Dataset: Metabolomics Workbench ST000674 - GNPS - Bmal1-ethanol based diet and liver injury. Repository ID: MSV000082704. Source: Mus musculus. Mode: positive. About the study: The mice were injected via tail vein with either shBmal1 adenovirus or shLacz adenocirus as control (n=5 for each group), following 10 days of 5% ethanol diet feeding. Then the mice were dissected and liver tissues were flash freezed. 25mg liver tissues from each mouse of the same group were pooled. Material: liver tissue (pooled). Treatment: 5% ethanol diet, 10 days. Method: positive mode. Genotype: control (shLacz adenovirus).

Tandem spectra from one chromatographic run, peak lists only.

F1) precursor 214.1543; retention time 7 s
197.123,999
155.076,683
113.030,524
127.081,332
85.038,290
200.974,173
84.075,93
112.919,65
112.961,65
131.074,35

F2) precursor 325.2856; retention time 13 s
325.284,999
208.171,342
280.094,133
180.172,132
226.177,60
263.017,55
241.120,53
308.260,50
264.983,42
224.172,38
223.100,38
88.113,37
182.124,35
98.975,34
163.146,33
198.188,24
242.186,22
138.133,20

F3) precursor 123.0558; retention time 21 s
80.048,999
78.032,395
53.040,167
96.041,65
106.026,57
51.025,38

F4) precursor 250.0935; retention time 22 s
136.061,999
250.093,617
192.037,323
151.952,277
167.958,246
166.949,112
205.946,99
119.038,94
192.019,72
168.089,67
96.930,51

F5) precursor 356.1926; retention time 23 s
192.041,999
257.995,698
339.215,373
191.981,317
356.193,291
273.995,288
295.953,266
208.012,223
319.889,155
181.980,130
114.893,83
109.913,81
192.017,80
176.003,77
295.932,66
112.897,62
321.108,35

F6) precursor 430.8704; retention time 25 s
234.916,999
136.940,885
332.893,827
430.871,206

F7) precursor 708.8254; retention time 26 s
610.850,999
708.826,716
512.873,712
332.894,581
316.920,557
234.917,541
414.898,406
136.939,235
218.943,142
528.847,131
430.865,71

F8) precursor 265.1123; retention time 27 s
265.115,999
166.953,980
122.070,965
144.044,441
135.080,113
138.976,106
81.043,88
81.052,74
205.106,65
133.059,52
181.106,40

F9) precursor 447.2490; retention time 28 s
447.246,999
349.088,99
136.939,77
59.067,72
305.056,52
387.067,50
387.125,50
234.907,45
430.195,35
429.188,35
364.970,32
349.143,32
349.187,32
267.110,31
329.067,31
365.154,24
105.069,22
267.097,21

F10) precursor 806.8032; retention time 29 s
425.132,999
184.073,533
425.154,169
176.868,73
453.169,58

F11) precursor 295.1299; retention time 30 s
295.131,999
136.941,58
212.056,23
204.092,20
278.119,20
143.092,19
253.123,16
221.122,15
140.071,14
277.222,13
234.908,12
162.101,10
158.050,10
157.043,10
119.088,9
161.099,8
152.049,7

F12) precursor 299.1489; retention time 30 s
187.003,999
282.141,779
135.078,421
130.936,270
96.951,268
243.052,254
136.083,254
281.145,182
239.133,168
129.068,165
180.979,146
243.067,141
147.070,132
130.941,125
59.065,112
216.924,107
165.078,93
133.101,84

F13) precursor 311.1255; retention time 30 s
209.125,999
237.104,938
294.172,558
293.176,556
155.074,405
209.114,235
250.879,129
114.894,87
107.083,84
101.062,82

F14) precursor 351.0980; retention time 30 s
351.098,999
136.940,103
316.194,70
283.137,66
269.115,48
291.029,33
254.987,16

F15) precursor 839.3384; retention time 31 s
453.166,999
425.135,345
839.336,107

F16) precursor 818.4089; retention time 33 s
415.211,999
432.237,448
387.180,275
818.406,205
404.206,146
119.086,114
281.138,57
135.081,32

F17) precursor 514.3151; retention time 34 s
514.314,999
100.113,150
415.210,125
119.086,68
454.163,18
83.088,16
135.081,16
281.139,12
295.121,6
99.092,6

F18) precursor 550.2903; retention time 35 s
136.087,999
550.294,465
533.144,186
437.189,134
471.112,49
497.362,30

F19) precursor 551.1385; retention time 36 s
453.166,999
137.071,178
551.137,128
415.208,111
119.084,39
136.088,31

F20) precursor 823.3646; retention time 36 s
437.193,999
823.364,262
409.161,238

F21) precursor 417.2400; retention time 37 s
119.086,999
120.089,667
121.093,179
135.080,76
136.083,54
92.059,33
283.145,30

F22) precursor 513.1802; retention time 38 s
513.179,999
453.158,335
99.095,94
379.112,53
259.063,49
124.992,46
185.012,42
58.072,34
233.048,26
229.055,25
319.081,22
277.073,20
98.975,20
453.233,16
437.197,16
155.003,11

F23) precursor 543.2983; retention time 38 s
543.295,999
129.102,874
437.185,362
129.140,192
128.116,57
84.085,34
129.069,28

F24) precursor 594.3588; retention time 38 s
577.129,999
594.359,980
180.152,401
97.077,217
437.194,128
453.167,104
84.084,101
577.375,88
415.219,75
401.330,73
119.086,67
180.094,65
179.127,65
193.051,51
180.119,49
577.361,44
84.092,34
180.109,33

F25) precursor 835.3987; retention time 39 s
421.219,999
453.166,323
437.189,35

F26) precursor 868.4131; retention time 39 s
453.165,999
454.169,948

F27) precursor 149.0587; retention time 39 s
149.060,999
105.034,529
77.041,520
51.027,61
121.031,54
65.039,39
77.062,22
107.085,21
65.045,20
93.031,17

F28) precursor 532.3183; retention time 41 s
532.311,999
118.124,831
118.087,292
415.211,175
119.088,124
473.228,115
117.106,77
472.113,69
487.233,44
86.101,40
116.148,33
101.120,32

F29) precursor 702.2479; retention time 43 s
702.244,999
415.207,395
288.288,375
629.178,257
432.234,226
684.229,169
615.163,108
614.161,52
119.086,48
454.160,39
642.152,36
281.134,35
605.177,28
628.161,27
453.166,24
288.193,24
437.192,17
604.167,14

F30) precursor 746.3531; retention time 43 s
415.211,999
432.237,417
119.086,115
281.138,53
